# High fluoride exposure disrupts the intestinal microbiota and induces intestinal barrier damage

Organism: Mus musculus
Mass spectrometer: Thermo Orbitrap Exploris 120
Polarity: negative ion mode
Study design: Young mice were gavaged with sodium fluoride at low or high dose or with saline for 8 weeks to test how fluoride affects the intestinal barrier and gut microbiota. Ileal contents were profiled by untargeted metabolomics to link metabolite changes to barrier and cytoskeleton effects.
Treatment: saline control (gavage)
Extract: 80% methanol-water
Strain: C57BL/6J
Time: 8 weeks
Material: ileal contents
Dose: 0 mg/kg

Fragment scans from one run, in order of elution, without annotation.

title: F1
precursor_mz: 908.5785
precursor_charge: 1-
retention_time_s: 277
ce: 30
mz: [297.1179, 498.2881, 499.2906, 500.2891, 501.2639]
intensity: [77, 676, 999, 631, 45]

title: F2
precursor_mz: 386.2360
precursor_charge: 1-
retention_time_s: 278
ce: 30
mz: [79.9573, 386.2356]
intensity: [5, 999]

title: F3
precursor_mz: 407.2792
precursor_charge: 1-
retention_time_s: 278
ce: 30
mz: [405.2638, 407.2783]
intensity: [18, 999]

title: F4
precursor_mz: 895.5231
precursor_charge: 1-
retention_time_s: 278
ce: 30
mz: [487.2343, 487.2990, 488.2383]
intensity: [999, 61, 50]

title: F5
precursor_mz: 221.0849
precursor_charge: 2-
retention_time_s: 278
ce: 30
mz: [96.9599, 221.0848, 345.2096, 346.2125]
intensity: [413, 999, 258, 53]

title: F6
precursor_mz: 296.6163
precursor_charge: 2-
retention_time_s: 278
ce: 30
mz: [96.9599, 296.6161, 496.2729, 497.2773]
intensity: [29, 999, 29, 8]

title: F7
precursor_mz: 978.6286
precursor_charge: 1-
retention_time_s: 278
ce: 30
mz: [498.2879, 499.2909, 570.3416, 571.3455]
intensity: [112, 58, 999, 50]

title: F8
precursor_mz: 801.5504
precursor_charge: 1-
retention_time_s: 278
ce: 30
mz: [393.2633, 394.2671]
intensity: [999, 68]

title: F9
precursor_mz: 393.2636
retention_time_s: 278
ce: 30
mz: [313.1461, 393.2634]
intensity: [7, 999]

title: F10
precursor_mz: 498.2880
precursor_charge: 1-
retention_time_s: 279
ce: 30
mz: [498.0939, 498.2871, 498.4399, 498.4779]
intensity: [7, 999, 7, 7]

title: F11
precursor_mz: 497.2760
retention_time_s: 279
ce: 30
mz: [288.1444, 497.2757]
intensity: [5, 999]

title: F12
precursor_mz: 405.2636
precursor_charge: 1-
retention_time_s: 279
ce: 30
mz: [361.2736, 405.2614]
intensity: [10, 999]

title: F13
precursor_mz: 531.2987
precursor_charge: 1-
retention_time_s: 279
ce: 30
mz: [59.0342, 531.2971]
intensity: [43, 999]

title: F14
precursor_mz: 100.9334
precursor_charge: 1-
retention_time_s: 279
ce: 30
mz: [73.0294, 100.9334]
intensity: [6, 999]

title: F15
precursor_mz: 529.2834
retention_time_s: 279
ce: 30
mz: [96.9600, 297.1180, 499.2714, 529.2822]
intensity: [8, 5, 11, 999]

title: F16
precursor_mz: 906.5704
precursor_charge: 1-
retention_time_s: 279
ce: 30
mz: [297.1180, 498.2880, 499.2910, 500.2894]
intensity: [67, 999, 985, 700]

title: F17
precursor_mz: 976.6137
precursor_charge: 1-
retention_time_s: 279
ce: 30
mz: [570.3417, 571.3454]
intensity: [999, 74]

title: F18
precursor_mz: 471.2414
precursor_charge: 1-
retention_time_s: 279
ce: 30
mz: [96.9600, 471.2405]
intensity: [11, 999]

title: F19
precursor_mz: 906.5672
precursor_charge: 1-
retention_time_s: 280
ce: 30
mz: [498.2880, 499.2911, 500.2896]
intensity: [999, 721, 489]

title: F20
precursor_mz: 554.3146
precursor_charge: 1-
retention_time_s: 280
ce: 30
mz: [61.5916, 554.3135]
intensity: [43, 999]

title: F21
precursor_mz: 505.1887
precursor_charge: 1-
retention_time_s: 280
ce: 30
mz: [100.9334, 116.9283, 469.1692, 487.1782, 488.1819, 505.1886]
intensity: [74, 77, 16, 385, 25, 999]

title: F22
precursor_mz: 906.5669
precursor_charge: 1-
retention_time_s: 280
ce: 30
mz: [297.1180, 498.2881, 499.2911, 500.2897, 501.2941]
intensity: [92, 999, 773, 392, 178]

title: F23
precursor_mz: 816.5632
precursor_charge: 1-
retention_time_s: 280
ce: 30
mz: [405.2639, 406.2673, 407.2752, 408.2794]
intensity: [162, 280, 999, 389]

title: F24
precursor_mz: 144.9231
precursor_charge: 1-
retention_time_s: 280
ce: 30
mz: [100.9334]
intensity: [999]

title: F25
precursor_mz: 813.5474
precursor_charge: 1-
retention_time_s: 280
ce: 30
mz: [405.2634, 406.2667, 407.2759, 408.2808]
intensity: [539, 633, 999, 47]

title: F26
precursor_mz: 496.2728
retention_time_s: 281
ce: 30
mz: [496.0809, 496.1197, 496.2721, 496.4630]
intensity: [7, 6, 999, 7]

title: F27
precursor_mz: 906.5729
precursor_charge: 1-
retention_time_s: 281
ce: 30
mz: [498.2879, 499.2913, 500.2898]
intensity: [999, 251, 147]

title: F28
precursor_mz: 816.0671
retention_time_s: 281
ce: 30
mz: [405.2638, 406.2671, 407.2772, 408.2820]
intensity: [114, 182, 999, 175]

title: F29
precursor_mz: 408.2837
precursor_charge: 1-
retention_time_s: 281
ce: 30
mz: [407.2786, 408.1362, 408.1676, 408.2809, 408.4246]
intensity: [49, 6, 5, 999, 7]

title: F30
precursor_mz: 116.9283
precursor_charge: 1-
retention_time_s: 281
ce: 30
mz: [99.9256, 116.9283]
intensity: [13, 999]

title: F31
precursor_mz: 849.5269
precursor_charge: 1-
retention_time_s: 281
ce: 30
mz: [405.2634, 406.2660, 407.2758, 441.2404]
intensity: [999, 54, 41, 261]

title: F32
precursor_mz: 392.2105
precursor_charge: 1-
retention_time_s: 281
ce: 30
mz: [96.9596, 124.0073, 313.0346, 392.2099]
intensity: [7, 10, 7, 999]

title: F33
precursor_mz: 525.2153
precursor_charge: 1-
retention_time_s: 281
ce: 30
mz: [78.9589, 96.9598, 116.9283, 152.9955, 437.2663, 438.2696]
intensity: [97, 77, 999, 797, 235, 138]

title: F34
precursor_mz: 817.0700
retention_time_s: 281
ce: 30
mz: [406.2672, 407.2779, 408.2816, 409.2849]
intensity: [89, 999, 982, 106]

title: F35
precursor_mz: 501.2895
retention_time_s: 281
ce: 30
mz: [297.1179, 298.1164, 501.2906]
intensity: [154, 9, 999]

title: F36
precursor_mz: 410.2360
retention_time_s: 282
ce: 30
mz: [79.9572, 410.2345]
intensity: [5, 999]

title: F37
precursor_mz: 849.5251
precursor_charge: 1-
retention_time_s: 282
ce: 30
mz: [405.2635, 406.2671, 407.2805, 441.2427]
intensity: [999, 72, 77, 199]

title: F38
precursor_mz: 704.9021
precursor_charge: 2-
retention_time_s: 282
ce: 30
mz: [296.6161, 297.1177, 297.6161]
intensity: [999, 333, 89]

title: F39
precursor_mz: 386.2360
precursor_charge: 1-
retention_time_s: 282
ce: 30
mz: [386.1334, 386.2355, 386.3374, 386.3673]
intensity: [32, 999, 6, 7]

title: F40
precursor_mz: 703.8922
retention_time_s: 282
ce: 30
mz: [96.9601, 137.0243, 296.1099, 297.1179]
intensity: [42, 45, 139, 999]

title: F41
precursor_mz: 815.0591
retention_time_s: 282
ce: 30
mz: [405.2635, 406.2668, 407.2783, 408.2823]
intensity: [444, 480, 999, 74]

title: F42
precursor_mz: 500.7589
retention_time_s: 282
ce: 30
mz: [297.1178]
intensity: [999]

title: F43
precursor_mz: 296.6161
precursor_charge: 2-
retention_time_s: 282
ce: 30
mz: [96.9600, 296.6160, 496.2727, 497.2755]
intensity: [37, 999, 34, 9]

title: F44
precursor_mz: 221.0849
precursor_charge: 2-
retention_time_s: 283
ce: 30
mz: [96.9599, 221.0847, 345.2094, 346.2123]
intensity: [374, 999, 252, 46]

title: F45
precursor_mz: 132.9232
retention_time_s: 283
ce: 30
mz: [100.9335, 115.9205, 132.9232]
intensity: [217, 999, 424]

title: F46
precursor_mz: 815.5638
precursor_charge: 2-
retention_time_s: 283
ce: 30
mz: [405.2637, 406.2670, 407.2784, 408.2824]
intensity: [112, 133, 999, 73]

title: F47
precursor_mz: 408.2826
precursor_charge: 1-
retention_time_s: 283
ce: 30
mz: [407.2792, 408.1392, 408.1692, 408.2816, 408.4248]
intensity: [48, 5, 7, 999, 7]

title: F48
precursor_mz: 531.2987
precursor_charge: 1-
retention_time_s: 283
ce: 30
mz: [59.0301, 59.0342, 531.2972]
intensity: [6, 43, 999]

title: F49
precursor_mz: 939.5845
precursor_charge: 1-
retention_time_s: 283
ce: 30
mz: [531.2979, 532.3018, 533.3002]
intensity: [999, 108, 47]

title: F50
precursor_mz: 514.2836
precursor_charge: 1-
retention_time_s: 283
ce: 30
mz: [122.9758, 514.2831]
intensity: [6, 999]

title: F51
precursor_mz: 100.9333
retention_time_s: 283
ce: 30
mz: [73.0294, 100.9333]
intensity: [6, 999]
